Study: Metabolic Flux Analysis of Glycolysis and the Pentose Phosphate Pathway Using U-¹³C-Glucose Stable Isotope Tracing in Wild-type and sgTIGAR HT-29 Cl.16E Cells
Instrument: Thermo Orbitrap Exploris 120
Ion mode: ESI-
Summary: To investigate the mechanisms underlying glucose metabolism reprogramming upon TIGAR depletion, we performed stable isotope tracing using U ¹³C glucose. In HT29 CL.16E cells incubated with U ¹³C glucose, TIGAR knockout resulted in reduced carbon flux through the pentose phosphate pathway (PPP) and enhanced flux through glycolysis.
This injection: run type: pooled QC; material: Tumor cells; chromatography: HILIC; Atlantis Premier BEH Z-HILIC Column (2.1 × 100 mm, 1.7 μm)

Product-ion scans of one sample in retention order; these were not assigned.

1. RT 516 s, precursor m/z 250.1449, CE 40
m/z	height
202.0788	100.0
203.0869	82.0
250.1454	29.2
201.0711	27.9
61.9884	22.5
202.1029	6.2
50.0418	2.7

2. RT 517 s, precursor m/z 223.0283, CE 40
m/z	height
202.0788	100.0
203.0871	80.0
201.0718	25.3
93.0014	5.6
150.0094	5.0
149.0088	4.3
74.9909	4.0
207.9984	3.6
133.1011	3.0
190.2102	2.7

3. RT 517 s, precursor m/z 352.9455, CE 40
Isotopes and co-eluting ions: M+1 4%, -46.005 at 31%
m/z	height
202.0788	100.0
203.0870	78.1
201.0714	20.4
188.9391	15.0
270.9430	12.1
206.9507	6.4
117.1006	3.0
118.1207	3.0
80.1075	2.9
313.0492	2.9

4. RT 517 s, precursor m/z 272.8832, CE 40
m/z	height
202.0788	100.0
203.0870	83.6
201.0718	29.0
116.9288	15.4
272.8846	5.4

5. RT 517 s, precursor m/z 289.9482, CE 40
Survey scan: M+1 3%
m/z	height
202.0788	100.0
203.0871	73.1
61.9884	31.8
201.0714	28.4
143.9917	3.6
207.9453	3.5
60.0347	2.9

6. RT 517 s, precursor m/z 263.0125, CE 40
m/z	height
202.0788	100.0
203.0867	76.8
59.0139	39.8
201.0720	25.3
141.0173	12.8

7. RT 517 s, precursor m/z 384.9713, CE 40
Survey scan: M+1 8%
m/z	height
202.0788	100.0
203.0866	82.7
201.0719	28.3
105.9988	3.8
90.9430	2.9
111.1304	2.9

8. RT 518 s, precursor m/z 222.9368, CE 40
m/z	height
202.0788	100.0
203.0873	84.0
74.9909	49.4
59.0139	40.2
149.0098	39.2
201.0727	26.2
206.9977	17.9
93.0016	14.3
116.9725	13.8
180.0317	12.1
141.0168	10.3
206.0100	4.6
76.0470	3.1

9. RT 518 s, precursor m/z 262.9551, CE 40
m/z	height
202.0788	100.0
203.0863	83.1
59.0138	44.7
201.0711	29.8
141.0170	12.9
82.0183	3.1

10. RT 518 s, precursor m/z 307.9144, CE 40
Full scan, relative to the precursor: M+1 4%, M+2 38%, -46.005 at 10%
m/z	height
202.0788	100.0
203.0865	83.3
61.9884	24.8
201.0720	23.4
119.9472	12.7
202.0556	6.6
76.0532	3.0

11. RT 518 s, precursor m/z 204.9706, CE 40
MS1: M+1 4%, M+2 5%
m/z	height
202.0788	100.0
203.0871	81.6
59.0139	69.2
201.0713	30.0
61.9886	8.4
99.0058	5.0
202.0580	3.4
178.8761	3.4
179.1354	3.4
203.0519	3.1
82.9363	3.0
55.9696	2.9

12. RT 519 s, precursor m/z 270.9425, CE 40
m/z	height
202.0788	100.0
203.0871	80.0
201.0720	22.1
206.9510	7.0
188.9403	4.6

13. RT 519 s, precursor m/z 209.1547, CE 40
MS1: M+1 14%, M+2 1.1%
m/z	height
202.0788	100.0
203.0865	85.6
201.0711	24.8
209.1550	21.6
121.0300	13.4

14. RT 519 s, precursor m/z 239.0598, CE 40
m/z	height
223.0284	100.0
202.0788	75.9
203.0871	54.9
201.0715	15.8
91.0219	9.5
74.9910	5.8
93.0014	5.2
149.0098	4.1
116.9727	3.3
223.0002	3.1
206.9986	2.3
202.0585	2.1

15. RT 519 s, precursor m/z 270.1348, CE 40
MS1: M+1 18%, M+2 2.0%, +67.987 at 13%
m/z	height
202.0788	100.0
203.0870	90.0
201.0718	22.7
270.1340	5.6
79.9777	3.3
206.9502	3.1
263.2173	2.7

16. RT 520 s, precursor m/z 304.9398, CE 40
m/z	height
202.0788	100.0
203.0868	85.5
59.0139	20.5
201.0722	16.5
116.9729	11.7
141.0173	9.4
222.9369	8.7
202.1030	4.9

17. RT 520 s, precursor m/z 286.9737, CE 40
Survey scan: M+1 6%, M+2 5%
m/z	height
202.0788	100.0
203.0865	82.9
59.0139	38.0
201.0724	21.6
204.9706	18.0
109.9439	3.4
98.0090	3.1
192.0633	2.8

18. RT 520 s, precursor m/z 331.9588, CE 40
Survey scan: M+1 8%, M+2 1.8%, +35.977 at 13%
m/z	height
202.0788	100.0
61.9883	92.6
203.0867	90.0
201.0716	27.9
143.9911	17.3
249.9544	14.4
114.9795	3.4
191.2381	3.2
62.0485	2.9

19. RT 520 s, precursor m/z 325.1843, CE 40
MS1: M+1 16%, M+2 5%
m/z	height
202.0788	100.0
203.0867	85.8
325.1844	30.0
201.0713	25.6
183.0123	9.9
202.0560	6.8
162.8367	3.1
127.0723	3.0

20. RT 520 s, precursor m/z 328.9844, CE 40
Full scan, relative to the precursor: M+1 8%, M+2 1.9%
m/z	height
202.0788	100.0
203.0872	77.1
59.0139	65.0
246.9814	33.3
141.0174	31.3
201.0718	22.4
288.1345	2.7
221.9038	2.5

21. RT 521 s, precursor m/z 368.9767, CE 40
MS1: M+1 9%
m/z	height
202.0788	100.0
203.0869	74.0
201.0716	27.7
59.0138	22.3
204.9710	21.8
188.9400	8.5
286.9753	7.9
61.9886	3.6
270.9409	3.2
322.1068	2.9

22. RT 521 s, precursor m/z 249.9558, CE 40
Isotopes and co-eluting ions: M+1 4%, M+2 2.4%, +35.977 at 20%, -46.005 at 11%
m/z	height
202.0788	100.0
203.0869	83.6
201.0717	28.6
61.9883	28.3
50.8958	2.9
59.9432	2.4

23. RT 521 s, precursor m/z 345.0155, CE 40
m/z	height
202.0788	100.0
203.0869	75.7
59.0139	34.5
201.0720	28.9
141.0169	24.6
180.9262	6.0
246.9815	5.2

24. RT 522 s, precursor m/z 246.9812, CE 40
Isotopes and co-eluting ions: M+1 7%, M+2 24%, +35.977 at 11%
m/z	height
202.0788	100.0
59.0138	97.0
203.0867	89.5
141.0170	44.7
201.0712	32.6
246.9814	4.6
200.7617	2.9

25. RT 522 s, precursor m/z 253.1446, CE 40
m/z	height
202.0788	100.0
203.0872	77.1
201.0714	25.6
209.1552	10.8
170.9419	2.7
61.9887	2.3

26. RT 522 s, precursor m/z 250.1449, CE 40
m/z	height
202.0788	100.0
203.0873	88.1
250.1455	41.3
61.9884	31.1
201.0720	25.6

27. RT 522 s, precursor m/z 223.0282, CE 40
m/z	height
202.0788	100.0
203.0869	81.1
201.0716	21.5
93.0013	7.5
74.9909	5.7
61.9884	4.4
150.0101	4.1
75.9903	3.7
117.9138	3.4
202.0576	3.0

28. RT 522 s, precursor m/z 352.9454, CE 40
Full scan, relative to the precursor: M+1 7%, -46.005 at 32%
m/z	height
202.0788	100.0
203.0873	89.4
201.0718	25.3
188.9393	20.7
270.9432	12.3
206.9504	10.0
188.9209	4.0
271.0280	3.8

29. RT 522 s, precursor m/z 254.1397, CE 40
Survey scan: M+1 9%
m/z	height
202.0788	100.0
203.0868	72.7
201.0717	27.0
180.0670	9.2
254.1400	8.9
167.0723	7.0
67.0089	3.0
118.9632	2.8

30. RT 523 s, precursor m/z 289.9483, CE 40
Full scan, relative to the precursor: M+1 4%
m/z	height
202.0788	100.0
203.0870	90.6
61.9885	48.5
201.0716	26.6
207.9448	6.3
203.0340	3.7
143.9917	3.7
99.0141	2.9

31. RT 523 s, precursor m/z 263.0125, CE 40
m/z	height
202.0788	100.0
203.0869	72.7
59.0139	31.3
201.0715	19.1
141.0167	16.4
202.9787	4.7
244.7927	3.1
61.9886	2.8
58.9423	2.8

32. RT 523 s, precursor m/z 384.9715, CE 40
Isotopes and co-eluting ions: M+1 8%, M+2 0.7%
m/z	height
202.0788	100.0
203.0870	90.7
201.0709	28.5
122.9392	4.0
304.6842	3.4
269.7490	3.2

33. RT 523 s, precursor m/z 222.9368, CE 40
m/z	height
202.0788	100.0
203.0872	77.3
74.9909	57.1
149.0098	44.6
59.0139	40.8
93.0013	21.9
201.0721	21.5
206.9976	17.8
116.9723	15.2
141.0170	13.0
180.0313	10.2
153.0208	3.6

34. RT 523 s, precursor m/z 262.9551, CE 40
m/z	height
202.0788	100.0
203.0867	96.7
59.0138	39.1
201.0714	28.2
141.0170	11.1

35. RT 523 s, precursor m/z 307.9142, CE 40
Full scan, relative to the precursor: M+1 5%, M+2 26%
m/z	height
202.0788	100.0
203.0869	77.9
201.0715	25.4
61.9884	22.2
119.9469	11.0
225.9111	5.3
176.0023	3.1

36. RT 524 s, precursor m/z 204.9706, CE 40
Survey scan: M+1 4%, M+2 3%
m/z	height
202.0788	100.0
203.0870	79.8
59.0139	62.8
201.0714	19.7
61.9884	8.0
99.0069	7.3
202.1029	5.0
204.9710	4.3
202.9769	3.6
175.0673	3.0

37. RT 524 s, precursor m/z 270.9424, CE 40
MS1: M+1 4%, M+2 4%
m/z	height
202.0788	100.0
203.0867	84.1
201.0716	29.6
188.9401	6.7
206.9511	4.6
56.9957	4.2
93.9460	3.4
126.1236	3.2

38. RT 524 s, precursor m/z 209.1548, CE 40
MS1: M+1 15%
m/z	height
202.0788	100.0
203.0869	88.2
201.0715	36.3
209.1546	28.2
121.0300	7.7
203.0510	5.1
162.8170	3.9
131.9893	3.3
170.8106	3.2

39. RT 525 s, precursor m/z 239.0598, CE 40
m/z	height
223.0284	100.0
202.0788	58.7
203.0871	43.0
201.0711	11.8
91.0221	10.4
74.9909	8.0
149.0103	3.1
93.0019	2.7
116.9291	2.5
59.0142	2.3
116.9730	2.1

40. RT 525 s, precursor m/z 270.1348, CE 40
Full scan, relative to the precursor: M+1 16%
m/z	height
202.0788	100.0
203.0873	89.7
201.0715	26.4
270.1372	7.6
202.1028	5.1
139.0767	4.5
183.0672	3.6

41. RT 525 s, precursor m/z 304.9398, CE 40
m/z	height
202.0788	100.0
203.0873	78.7
201.0719	23.8
59.0138	20.4
116.9729	14.4
141.0172	8.7
222.9368	5.5
233.9141	3.5

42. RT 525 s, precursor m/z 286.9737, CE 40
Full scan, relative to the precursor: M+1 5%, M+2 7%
m/z	height
202.0788	100.0
203.0869	83.1
59.0139	42.2
204.9704	27.5
201.0708	25.0
188.9389	6.1
205.0179	3.9
224.9043	3.6
173.1123	3.5
100.9040	3.5
202.9753	3.4

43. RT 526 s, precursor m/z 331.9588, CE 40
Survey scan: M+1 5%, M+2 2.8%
m/z	height
61.9884	100.0
202.0788	94.3
203.0869	75.3
201.0713	20.7
143.9912	16.0
249.9575	11.5
283.1356	3.0

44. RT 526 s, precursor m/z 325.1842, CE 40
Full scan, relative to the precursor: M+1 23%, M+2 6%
m/z	height
202.0788	100.0
203.0868	72.9
325.1835	29.0
201.0725	21.8
183.0124	10.9
202.1027	5.5
178.7998	3.2
282.0526	3.1
77.9430	2.9

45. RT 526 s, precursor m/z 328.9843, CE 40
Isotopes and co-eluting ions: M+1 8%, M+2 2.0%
m/z	height
202.0788	100.0
203.0867	75.9
59.0138	69.0
246.9813	35.3
141.0167	34.4
201.0706	22.1
203.1580	4.0

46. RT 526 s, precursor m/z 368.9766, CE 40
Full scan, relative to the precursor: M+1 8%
m/z	height
202.0788	100.0
203.0870	77.9
201.0711	27.3
204.9705	25.9
59.0139	24.8
202.0558	6.9
188.9399	6.4
286.9751	6.3
270.9439	5.8
206.9499	5.3
61.9883	5.0
141.0163	5.0
364.6630	3.8
107.8730	3.3

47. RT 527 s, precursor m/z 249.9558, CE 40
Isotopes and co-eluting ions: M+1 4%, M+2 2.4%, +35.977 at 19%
m/z	height
202.0788	100.0
203.0867	82.9
61.9884	36.1
201.0709	26.2
201.9847	3.7
197.8733	3.3

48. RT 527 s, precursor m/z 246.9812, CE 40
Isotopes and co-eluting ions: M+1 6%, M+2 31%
m/z	height
202.0788	100.0
59.0138	99.6
203.0870	73.8
141.0169	44.5
201.0717	25.1
133.0229	3.1

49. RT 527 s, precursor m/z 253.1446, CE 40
m/z	height
202.0788	100.0
203.0862	74.7
201.0714	25.0
209.1550	16.0
222.0289	3.5
81.0926	3.2

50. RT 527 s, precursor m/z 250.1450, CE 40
m/z	height
202.0788	100.0
203.0864	92.6
250.1448	40.5
61.9883	34.0
201.0708	25.9
120.0624	3.1
163.0112	3.1

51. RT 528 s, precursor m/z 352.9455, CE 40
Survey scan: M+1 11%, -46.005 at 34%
m/z	height
202.0788	100.0
203.0872	89.5
201.0709	27.3
188.9399	18.8
206.9509	8.8
270.9440	7.8
96.9599	5.4
188.9608	3.7
56.9960	3.7
171.0334	3.5
210.0107	3.4
349.1311	3.2
164.9727	3.1

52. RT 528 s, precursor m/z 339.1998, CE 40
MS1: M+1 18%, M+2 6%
m/z	height
202.0788	100.0
203.0865	76.3
339.1992	24.8
201.0712	19.7
183.0120	11.3
278.9434	3.3
202.0585	2.1

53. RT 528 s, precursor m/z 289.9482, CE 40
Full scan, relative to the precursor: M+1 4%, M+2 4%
m/z	height
202.0788	100.0
203.0872	86.7
61.9885	50.8
201.0712	27.1
143.9913	6.0
104.8910	3.4
84.0642	3.1

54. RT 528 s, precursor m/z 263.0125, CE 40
m/z	height
202.0788	100.0
203.0869	83.8
59.0139	33.0
201.0721	26.5
141.0172	8.4

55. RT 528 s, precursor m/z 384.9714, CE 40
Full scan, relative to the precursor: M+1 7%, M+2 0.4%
m/z	height
202.0788	100.0
203.0866	88.3
201.0721	24.1
78.0040	3.9
272.1850	3.5
342.1739	3.5
342.2327	3.5
201.0313	3.2
199.1727	3.0

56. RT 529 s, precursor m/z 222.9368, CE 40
m/z	height
202.0788	100.0
203.0868	76.7
74.9908	59.6
149.0096	48.0
59.0139	29.6
201.0718	21.4
93.0016	19.1
206.9967	17.7
116.9725	13.0
180.0315	10.9
141.0166	9.3
126.0096	3.8
202.1140	3.3

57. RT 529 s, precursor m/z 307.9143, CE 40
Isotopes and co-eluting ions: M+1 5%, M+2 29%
m/z	height
202.0788	100.0
203.0870	86.3
61.9884	30.2
201.0716	18.6
119.9473	13.7
225.9108	4.7
202.1026	4.4
96.0025	3.4
165.0669	2.9

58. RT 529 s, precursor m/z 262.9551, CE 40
m/z	height
202.0788	100.0
203.0871	80.1
59.0139	37.3
201.0723	24.1
141.0170	10.7
202.9776	5.0
180.9262	4.7
259.0476	2.9

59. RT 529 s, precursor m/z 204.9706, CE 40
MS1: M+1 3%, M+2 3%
m/z	height
202.0788	100.0
203.0870	83.3
59.0139	66.8
201.0713	19.8
61.9884	11.8
99.0061	5.8
204.9718	3.7
91.0286	2.9

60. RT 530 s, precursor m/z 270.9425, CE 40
m/z	height
202.0788	100.0
203.0869	75.4
201.0716	26.8
188.9395	12.4
206.9499	6.9
136.0874	3.1

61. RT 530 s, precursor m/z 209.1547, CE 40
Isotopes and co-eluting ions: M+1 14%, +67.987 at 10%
m/z	height
202.0788	100.0
203.0869	82.5
209.1547	23.9
201.0723	23.6
121.0297	6.0
203.0524	3.2
85.8857	2.6
122.9614	2.5

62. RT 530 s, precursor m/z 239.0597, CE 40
m/z	height
223.0283	100.0
202.0788	64.5
203.0870	51.4
201.0719	13.2
91.0221	9.2
93.0013	7.3
74.9909	5.8
149.0100	4.0
223.0568	2.5

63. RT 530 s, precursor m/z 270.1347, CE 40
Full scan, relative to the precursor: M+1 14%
m/z	height
202.0788	100.0
203.0868	87.7
201.0724	25.6
270.1354	7.5
203.0520	3.5
138.0686	3.4
222.1280	3.3
139.0773	3.1
138.8612	2.9
243.2364	2.8

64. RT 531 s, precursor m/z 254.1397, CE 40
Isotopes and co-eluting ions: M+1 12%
m/z	height
202.0788	100.0
203.0869	85.2
201.0726	21.6
180.0666	12.5
254.1396	7.8
202.1026	5.7
167.0726	4.3
202.9782	3.3
186.1657	3.1

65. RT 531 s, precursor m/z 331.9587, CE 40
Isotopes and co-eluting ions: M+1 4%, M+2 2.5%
m/z	height
202.0788	100.0
203.0870	80.9
61.9884	80.3
201.0716	25.2
249.9559	11.9
143.9921	11.1
100.1039	2.7
203.9578	2.6

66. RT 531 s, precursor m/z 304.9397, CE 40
m/z	height
202.0788	100.0
203.0870	85.9
201.0718	24.5
59.0139	15.2
116.9728	7.8
222.9378	6.7
141.0172	4.0
67.0540	3.0
202.9786	2.9
203.0521	2.9
67.0847	2.8

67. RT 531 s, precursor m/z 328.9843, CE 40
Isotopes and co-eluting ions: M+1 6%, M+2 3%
m/z	height
202.0788	100.0
203.0870	95.5
59.0140	48.2
246.9813	24.9
201.0717	24.3
141.0170	23.3
246.8975	3.4
97.8869	2.9
61.0557	2.9
178.9136	2.8

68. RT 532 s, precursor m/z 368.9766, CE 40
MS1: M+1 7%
m/z	height
202.0788	100.0
203.0866	84.3
201.0716	23.8
59.0139	21.0
204.9709	20.5
188.9393	12.1
286.9745	7.1
206.9500	5.7
202.1028	4.4
195.9395	3.1
202.0587	2.7
277.9580	2.6

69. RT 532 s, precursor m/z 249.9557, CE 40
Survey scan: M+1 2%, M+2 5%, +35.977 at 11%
m/z	height
202.0788	100.0
203.0867	80.6
61.9883	36.0
201.0718	21.9

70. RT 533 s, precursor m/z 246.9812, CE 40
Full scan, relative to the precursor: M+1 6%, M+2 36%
m/z	height
59.0139	100.0
202.0788	96.0
203.0868	68.6
141.0170	40.1
201.0714	20.2
221.0352	3.0

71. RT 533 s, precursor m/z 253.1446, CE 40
m/z	height
202.0788	100.0
203.0871	70.5
201.0719	23.1
209.1539	15.8
202.1028	5.6
239.1735	3.2
120.1507	3.2
207.8465	3.0
172.1780	2.8
158.8565	2.6
77.9801	2.6

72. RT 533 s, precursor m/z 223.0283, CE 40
m/z	height
202.0788	100.0
203.0870	71.9
201.0720	21.7
74.9907	10.2
150.0097	5.4
207.9963	4.6
93.0013	4.5
61.9884	4.4
64.9204	3.3
149.0103	3.2
137.0936	3.0

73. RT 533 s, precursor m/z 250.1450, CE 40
m/z	height
202.0788	100.0
203.0871	77.7
250.1454	42.8
61.9884	39.5
201.0726	18.2
119.0701	3.3

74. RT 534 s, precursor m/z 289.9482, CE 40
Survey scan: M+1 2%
m/z	height
202.0788	100.0
203.0868	78.6
61.9884	53.7
201.0716	18.8

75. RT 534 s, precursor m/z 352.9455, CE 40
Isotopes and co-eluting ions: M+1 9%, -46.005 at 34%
m/z	height
202.0788	100.0
203.0869	85.6
201.0715	19.6
270.9410	15.0
188.9388	11.1
206.9504	9.1
202.1027	4.6
56.9960	4.6
62.9813	3.1
202.0570	3.0

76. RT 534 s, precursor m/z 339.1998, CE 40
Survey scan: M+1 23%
m/z	height
202.0788	100.0
203.0871	81.9
339.1998	39.3
201.0718	25.8
183.0125	13.6
92.9281	4.4
64.9590	3.5
272.2458	3.0

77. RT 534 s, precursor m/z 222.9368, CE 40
m/z	height
202.0788	100.0
203.0870	84.8
74.9908	81.7
149.0097	57.3
59.0139	31.8
201.0713	28.2
206.9969	26.0
93.0014	24.3
116.9726	13.7
180.0318	8.2
141.0170	7.9
150.9898	3.9
153.0208	3.7
60.9838	3.7

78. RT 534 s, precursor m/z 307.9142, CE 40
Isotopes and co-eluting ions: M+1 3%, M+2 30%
m/z	height
202.0788	100.0
203.0869	85.5
61.9884	30.0
201.0713	23.1
119.9474	17.7
225.9119	5.1
166.1658	3.8
146.9688	3.6
83.0181	3.3
201.1114	3.3
65.9563	3.1

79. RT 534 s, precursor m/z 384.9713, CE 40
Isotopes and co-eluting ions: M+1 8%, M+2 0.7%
m/z	height
202.0788	100.0
203.0868	85.2
201.0718	25.5
202.0557	7.0
90.8698	4.4
378.4474	3.3
64.9297	3.3

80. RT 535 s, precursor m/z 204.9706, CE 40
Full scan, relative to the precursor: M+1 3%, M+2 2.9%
m/z	height
202.0788	100.0
203.0867	83.0
59.0139	72.2
201.0718	26.0
61.9886	15.6
99.0064	9.7
119.9467	6.8
134.0258	2.8
70.9755	2.7

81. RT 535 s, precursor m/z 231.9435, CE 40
m/z	height
202.0788	100.0
203.0873	76.7
61.9884	34.0
201.0721	23.9
146.9667	7.8

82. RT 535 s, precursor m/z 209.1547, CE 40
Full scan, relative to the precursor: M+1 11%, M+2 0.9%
m/z	height
202.0788	100.0
203.0867	87.2
209.1551	36.9
201.0715	22.9
121.0296	13.0
202.1027	4.6
74.8812	3.0

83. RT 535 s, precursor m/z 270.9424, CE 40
m/z	height
202.0788	100.0
203.0870	78.9
201.0713	25.2
188.9395	9.7
206.9501	7.8
56.9958	5.0
174.1870	3.2
193.2055	2.7

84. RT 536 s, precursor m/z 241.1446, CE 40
m/z	height
202.0788	100.0
203.0872	75.2
201.0716	24.4
225.0258	19.0
197.1557	3.7
209.7566	3.3
88.8746	3.0
169.1482	2.7

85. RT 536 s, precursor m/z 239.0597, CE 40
m/z	height
223.0285	100.0
202.0788	51.8
203.0868	36.0
201.0712	12.4
91.0222	11.2
149.0101	4.4
74.9909	4.4
93.0014	4.3
223.0575	3.2
59.0140	2.7
116.9286	2.2
223.0061	2.1

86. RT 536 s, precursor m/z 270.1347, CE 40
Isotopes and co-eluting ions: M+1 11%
m/z	height
202.0788	100.0
203.0869	92.7
201.0720	24.3
270.1355	6.3
76.9100	2.9

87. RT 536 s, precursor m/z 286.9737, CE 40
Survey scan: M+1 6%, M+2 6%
m/z	height
202.0788	100.0
203.0866	84.2
59.0139	35.8
204.9704	22.4
201.0722	21.0
61.9885	4.5
206.9503	4.1
99.0065	4.0
188.9392	3.8
56.9960	3.7
265.7297	3.3
76.8724	3.2
54.9238	3.1

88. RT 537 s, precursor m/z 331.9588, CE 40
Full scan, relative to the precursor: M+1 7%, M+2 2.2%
m/z	height
202.0788	100.0
61.9885	81.7
203.0869	80.4
201.0714	20.9
249.9568	11.5
143.9919	8.1
202.1029	4.2
156.9679	3.1
203.0521	3.0
151.0119	2.8
202.0562	2.3

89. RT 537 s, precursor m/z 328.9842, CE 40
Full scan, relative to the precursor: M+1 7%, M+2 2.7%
m/z	height
202.0788	100.0
203.0870	80.8
59.0139	44.6
201.0719	32.9
246.9815	27.6
141.0174	25.1
267.8501	3.9
203.0502	3.8
256.9128	3.7
218.0329	3.5
88.9194	3.1

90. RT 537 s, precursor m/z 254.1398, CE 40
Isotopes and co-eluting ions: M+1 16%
m/z	height
202.0788	100.0
203.0869	90.3
201.0719	20.1
180.0674	10.4
254.1411	9.4
167.0714	6.9
127.9338	3.2
73.8947	3.1
178.1732	3.1

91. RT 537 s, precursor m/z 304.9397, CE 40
m/z	height
202.0788	100.0
203.0868	83.0
201.0722	19.4
59.0139	18.8
116.9727	11.5
222.9372	9.6
141.0172	8.9
